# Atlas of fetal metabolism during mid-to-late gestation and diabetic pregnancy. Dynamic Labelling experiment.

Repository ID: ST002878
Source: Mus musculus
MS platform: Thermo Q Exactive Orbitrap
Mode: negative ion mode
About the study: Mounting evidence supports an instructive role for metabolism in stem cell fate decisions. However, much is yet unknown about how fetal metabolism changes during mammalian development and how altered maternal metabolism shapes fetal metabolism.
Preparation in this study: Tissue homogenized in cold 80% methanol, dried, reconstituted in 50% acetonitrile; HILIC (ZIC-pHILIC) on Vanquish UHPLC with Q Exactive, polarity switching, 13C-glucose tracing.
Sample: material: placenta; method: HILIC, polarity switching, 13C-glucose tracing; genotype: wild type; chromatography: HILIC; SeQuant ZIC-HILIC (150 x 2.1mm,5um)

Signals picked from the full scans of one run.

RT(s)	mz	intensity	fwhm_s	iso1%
408	263.088	9.6e4	13	-
408	132.029	8.4e4	19	-
408	396.094	8.3e4	19	-
408	200.053	7.2e4	13	-
408	495.150	7.1e4	13	-
408	100.039	6.8e4	19	-
408	526.105	6.1e4	19	-
408	394.066	6.0e4	10	-
408	159.029	5.3e4	13	-
408	172.060	5.2e4	23	-
408	321.048	4.8e4	13	-
408	332.044	4.6e4	23	-
408	439.089	4.1e4	16	-
408	357.141	4.0e4	16	-
408	434.053	3.8e4	13	-
408	221.065	3.5e4	20	-
408	136.990	3.4e4	30	-
408	202.071	3.1e4	16	-
408	169.011	3.1e4	13	-
408	401.056	2.6e4	16	-
411	228.063	1.8e5	19	-
411	140.070	1.7e5	67	-
411	565.200	1.6e5	16	-
411	274.176	1.0e5	16	-
411	146.045	7.1e4	19	-
411	148.032	5.9e4	29	-
415	283.029	2.0e5	19	-
415	361.006	1.7e5	19	-
415	411.164	1.6e5	10	-
415	217.028	1.5e5	13	-
415	306.099	1.1e5	19	-
415	198.007	9.0e4	22	-
415	267.072	7.4e4	16	-
415	259.104	7.0e4	13	-
415	176.055	6.3e4	22	-
415	336.167	5.2e4	19	-
415	360.010	4.6e4	16	-
415	403.554	3.3e4	16	-
415	184.060	3.2e4	36	-
415	210.032	2.7e4	29	-
418	353.088	2.1e5	13	-
418	277.058	1.8e5	25	-
418	235.021	1.8e5	13	-
418	137.034	1.7e5	16	-
418	328.116	1.7e5	13	-
418	173.002	1.6e5	13	-
418	200.996	1.6e5	13	-
418	192.987	1.6e5	16	-
418	456.085	1.4e5	19	-
418	302.100	1.1e5	28	-
418	316.115	1.1e5	13	-
418	179.996	1.0e5	22	-
418	143.034	9.4e4	41	-
418	318.002	8.3e4	21	-
418	426.129	7.4e4	16	-
418	213.016	7.4e4	28	-
418	189.076	6.7e4	29	-
418	352.092	6.2e4	13	-
418	310.125	5.8e4	21	-
418	187.060	5.5e4	64	-
418	258.028	5.4e4	22	-
418	436.158	5.3e4	13	-
418	240.017	5.1e4	13	-
418	254.014	4.3e4	26	-
418	341.149	4.1e4	18	-
418	435.172	4.0e4	38	-
418	205.051	3.7e4	19	-
418	346.126	3.6e4	13	-
418	347.025	3.0e4	29	-
421	327.086	1.8e5	16	-
421	397.078	1.6e5	22	-
421	364.091	1.6e5	19	-
421	198.024	1.6e5	25	-
421	428.108	1.5e5	21	-
421	323.078	1.4e5	25	-
421	171.013	1.0e5	21	-
421	125.000	9.9e4	28	-
421	762.206	9.5e4	18	-
421	159.065	9.5e4	31	-
421	638.212	8.7e4	15	-
421	653.120	7.1e4	22	-
421	507.148	7.0e4	18	-
421	152.043	4.7e4	25	-
421	322.082	3.7e4	13	-
424	436.111	1.6e5	18	-
424	95.979	1.5e5	1333	-
424	171.011	1.2e5	12	-
424	254.033	1.1e5	31	-
424	394.079	6.4e4	32	-
424	272.044	6.2e4	28	-
424	378.084	5.9e4	19	-
424	425.110	5.1e4	12	-
424	267.065	4.4e4	12	-
424	95.012	4.2e4	28	-
427	881.167	1.9e5	15	-
427	756.153	1.7e5	19	-
427	999.108	1.6e5	9	-
427	163.998	1.5e5	25	-
427	81.951	1.3e5	19	-
427	343.080	1.2e5	19	-
427	380.090	9.2e4	19	-
427	758.149	4.0e4	15	-
427	175.060	3.8e4	57	-
430	187.071	1.5e5	9	-
430	299.100	1.4e5	25	-
430	755.134	1.4e5	19	-
430	124.026	1.2e5	22	-
430	880.148	1.1e5	22	-
430	167.010	9.1e4	21	-
430	637.192	8.7e4	22	-
430	96.968	8.5e4	13	-
430	300.084	8.0e4	25	-
430	294.021	7.5e4	16	-
430	887.221	6.9e4	19	-
430	603.124	5.6e4	13	-
430	632.115	4.6e4	19	-
430	89.036	4.2e4	12	-
433	228.080	1.7e5	19	-
433	124.018	1.2e5	22	-
433	319.047	1.1e5	13	-
433	170.997	9.7e4	18	-
433	169.006	7.9e4	22	-
433	182.057	5.3e4	28	-
433	665.116	5.2e4	35	-
433	478.109	4.5e4	19	-
436	125.034	1.8e5	22	-
436	278.998	1.7e5	22	-
436	201.020	1.2e5	13	-
436	253.001	1.0e5	13	-
436	253.056	9.5e4	16	-
436	423.094	8.7e4	13	-
436	146.057	8.6e4	22	-
436	112.987	8.2e4	22	-
436	101.071	7.5e4	22	-
436	278.001	4.8e4	16	-
439	521.032	1.9e5	13	-
439	371.082	1.6e5	13	-
439	159.029	1.4e5	13	-
439	114.018	1.4e5	29	-
439	173.044	1.4e5	41	-
439	396.017	1.1e5	25	-
439	393.047	9.4e4	19	-
439	265.032	5.9e4	13	-
439	107.024	4.1e4	16	-
439	337.090	4.0e4	31	-
439	328.079	3.3e4	26	-
439	213.185	2.5e4	26	-
443	266.087	1.2e5	13	-
443	568.153	1.1e5	25	-
443	188.103	1.1e5	29	-
443	286.977	9.0e4	28	-
443	356.975	8.9e4	19	-
443	245.012	7.8e4	16	-
443	395.063	7.4e4	26	-
443	193.034	4.5e4	19	-
446	493.051	1.9e5	13	-
446	522.086	1.8e5	16	-
446	912.128	1.2e5	13	-
446	109.039	1.2e5	35	-
446	365.134	1.2e5	19	-
446	809.097	1.1e5	10	-
446	693.115	8.9e4	16	-
446	259.056	7.2e4	26	-
446	309.108	5.4e4	38	-
446	329.030	4.2e4	66	-
446	521.128	4.1e4	19	-
446	322.021	4.0e4	13	-
446	187.107	3.9e4	19	-
446	171.076	3.4e4	50	-
446	164.070	2.5e4	19	-
446	278.042	2.5e4	13	-
446	313.052	2.4e4	26	-
446	95.024	2.3e4	22	-
446	342.095	2.2e4	19	-
449	313.112	1.6e5	13	-
449	73.568	1.6e5	16	-
449	471.088	1.3e5	12	-
449	385.061	1.1e5	22	-
449	147.065	7.6e4	22	-
449	411.073	6.4e4	13	-
449	808.169	5.8e4	13	-
449	356.149	5.6e4	16	-
449	514.105	5.5e4	13	-
449	684.083	5.1e4	16	-
449	431.096	4.5e4	16	-
449	73.567	4.5e4	26	-
449	144.076	4.2e4	13	-
449	873.187	3.6e4	19	-
449	183.016	3.3e4	16	-
449	408.010	2.9e4	23	-
449	73.679	2.9e4	23	-
449	193.071	2.3e4	63	-
449	186.112	2.3e4	26	-
452	987.200	1.9e5	16	-
452	949.167	1.8e5	19	37
452	121.039	1.8e5	38	-
452	433.055	1.7e5	19	-
452	454.110	1.5e5	12	-
452	499.116	1.3e5	12	-
452	508.110	1.0e5	12	-
452	462.091	9.9e4	9	-
452	145.097	8.1e4	26	-
452	282.038	6.6e4	12	-
452	218.029	2.8e4	41	-
452	540.096	2.7e4	12	-
455	528.136	1.9e5	16	-
455	657.179	1.7e5	13	-
455	534.129	1.5e5	13	-
455	346.074	1.4e5	16	-
455	566.111	1.1e5	16	-
455	428.066	1.0e5	28	-
455	226.032	9.0e4	13	-
455	390.033	8.9e4	28	-
455	136.006	8.6e4	19	-
455	971.149	8.4e4	19	-
455	497.146	8.1e4	16	-
455	187.999	7.4e4	16	-
455	542.115	5.9e4	25	-
455	464.107	5.6e4	19	-
455	237.007	5.5e4	16	-
455	71.515	5.2e4	25	-
455	520.150	5.1e4	13	-
455	527.140	4.4e4	13	-
455	302.054	4.1e4	19	-
455	81.023	3.8e4	25	-
455	155.034	3.5e4	12	-
455	87.005	3.3e4	50	-
455	137.985	3.3e4	22	-
455	176.055	3.1e4	25	-
455	136.990	2.8e4	35	-
455	312.056	2.4e4	19	-
455	189.076	2.2e4	22	-
455	280.264	2.0e4	16	-
459	593.148	1.9e5	13	-
459	412.030	1.9e5	16	-
459	368.036	1.5e5	9	-
459	471.104	1.2e5	16	-
459	154.946	1.2e5	19	-
459	655.103	1.1e5	13	-
459	145.049	1.1e5	37	-
459	313.003	8.3e4	89	-
459	232.924	6.2e4	23	-
459	538.081	5.9e4	19	-
459	557.142	2.9e4	22	-
459	701.201	2.5e4	13	-
459	213.076	2.0e4	19	-
459	96.983	2.0e4	22	-
462	144.065	1.5e5	19	-
462	236.030	9.4e4	13	-
462	424.032	8.8e4	13	-
462	468.010	8.2e4	25	-
462	99.044	7.7e4	28	-
462	376.005	6.7e4	13	-
462	312.007	2.1e4	66	-
462	158.125	2.1e4	41	-
465	321.129	2.1e5	29	-
465	315.040	2.0e5	32	-
465	139.006	1.8e5	35	-
465	335.074	1.7e5	13	-
465	357.132	1.6e5	13	-
465	877.156	1.5e5	13	-
465	264.108	1.4e5	25	-
465	335.063	1.2e5	16	-
465	170.044	1.2e5	22	-
465	194.905	1.1e5	13	-
465	418.102	1.1e5	13	-
465	405.064	1.1e5	9	-
465	396.113	1.1e5	38	-
465	303.032	1.0e5	13	-
465	293.098	1.0e5	25	-
465	293.042	9.1e4	22	-
465	451.085	8.7e4	18	-
465	152.001	7.5e4	16	-
465	253.049	7.3e4	10	-
465	425.135	7.2e4	18	-
465	183.970	6.4e4	9	-
465	429.103	6.3e4	18	-
465	302.098	5.6e4	16	-
465	151.011	5.5e4	22	-
465	318.021	5.1e4	18	-
465	477.075	4.7e4	16	-
465	421.156	3.4e4	25	-
465	215.045	3.4e4	22	-
465	179.996	2.7e4	16	-
465	388.081	2.5e4	13	-
465	126.055	2.3e4	25	-
465	169.122	2.2e4	50	-
468	441.098	2.0e5	9	-
468	204.050	1.5e5	13	-
468	523.096	1.3e5	19	-
468	331.054	1.3e5	16	-
468	258.037	1.3e5	9	-
468	506.043	1.1e5	25	-
468	248.077	1.0e5	18	-
468	268.012	9.8e4	31	-
468	257.077	8.5e4	13	-
468	302.002	8.3e4	18	-
468	561.130	8.2e4	19	-
468	152.994	7.6e4	25	-
468	332.078	7.5e4	13	-
468	150.033	7.0e4	16	-
468	381.084	6.9e4	13	-
468	184.000	6.9e4	19	-
468	250.019	6.9e4	13	-
468	469.088	6.8e4	25	-
468	214.058	6.5e4	16	-
468	129.031	6.5e4	9	-
468	491.129	6.3e4	16	-
468	547.133	6.1e4	16	-
468	295.092	5.7e4	16	-
468	625.158	5.6e4	28	-
468	361.044	5.1e4	18	-
468	364.036	5.1e4	22	-
468	219.050	5.0e4	24	-
468	100.039	4.9e4	19	-
468	156.065	4.3e4	34	-
468	515.109	4.2e4	16	-
468	225.098	3.5e4	16	-
468	350.089	3.5e4	22	-
468	232.082	3.3e4	25	-
468	278.051	3.0e4	25	-
468	281.248	2.7e4	105	-
468	138.055	2.5e4	38	-
468	371.973	2.4e4	44	-
468	88.987	2.3e4	53	-
468	173.055	2.3e4	22	-
468	90.026	2.1e4	28	-
471	420.033	2.1e5	12	-
471	282.944	1.8e5	15	-
471	348.022	1.4e5	12	-
471	323.109	1.3e5	57	-
471	304.114	1.1e5	28	-
471	322.072	1.1e5	12	-
471	200.055	1.1e5	18	-
471	372.969	9.9e4	34	-
471	524.104	9.0e4	12	-
471	244.959	8.5e4	15	-
471	390.980	8.2e4	38	-
471	628.175	7.9e4	16	-
471	423.028	6.8e4	31	-
471	344.967	5.7e4	9	-
471	217.015	4.1e4	34	-
471	127.998	3.5e4	28	-
471	509.103	3.5e4	22	-
471	199.071	3.0e4	19	-
471	389.984	2.5e4	19	-
474	469.124	1.5e5	12	-
474	556.163	1.5e5	22	-
474	551.145	4.3e4	25	-
477	410.097	1.0e5	18	-
477	533.134	9.0e4	28	-
477	140.011	8.8e4	25	-
477	116.045	7.9e4	12	-
477	294.082	7.4e4	15	-
477	77.968	3.2e4	909	-
477	72.008	2.7e4	41	-
480	369.067	2.0e5	12	-
480	132.034	1.9e5	25	-
480	132.023	1.6e5	15	-
480	133.026	1.3e5	25	-
480	174.047	1.3e5	22	-
480	213.016	1.2e5	31	-
480	409.041	7.4e4	18	-
480	174.030	7.3e4	15	-
480	263.124	6.9e4	24	-
480	304.078	6.5e4	34	-
480	132.037	6.2e4	22	-
480	391.031	5.5e4	18	-
480	303.023	5.2e4	22	-
480	232.923	4.7e4	38	-
480	265.067	4.6e4	22	-
480	250.092	4.3e4	21	-
480	279.026	3.9e4	16	-
480	228.063	3.5e4	22	-
480	130.997	3.5e4	31	-
480	173.092	3.0e4	19	-
480	86.023	3.0e4	38	-
480	374.085	2.6e4	22	-
480	125.899	2.5e4	35	-
480	401.056	2.5e4	35	-
480	112.011	2.4e4	28	-
480	187.096	1.8e4	38	-
480	269.248	1.7e4	41	-
484	71.012	1.9e5	28	-
484	335.128	1.7e5	25	-
484	329.111	1.4e5	18	-
484	189.039	1.4e5	25	-
484	260.023	1.2e5	16	-
484	329.059	1.2e5	12	-
484	169.060	1.1e5	15	-
484	185.055	1.1e5	35	-
484	195.040	1.1e5	15	-
484	316.114	1.0e5	19	-
484	139.050	9.7e4	15	-
484	175.036	9.1e4	12	-
484	213.050	8.9e4	15	-
484	382.099	8.3e4	16	-
484	142.050	8.2e4	34	-
484	323.046	7.9e4	15	-
484	353.059	7.6e4	25	-
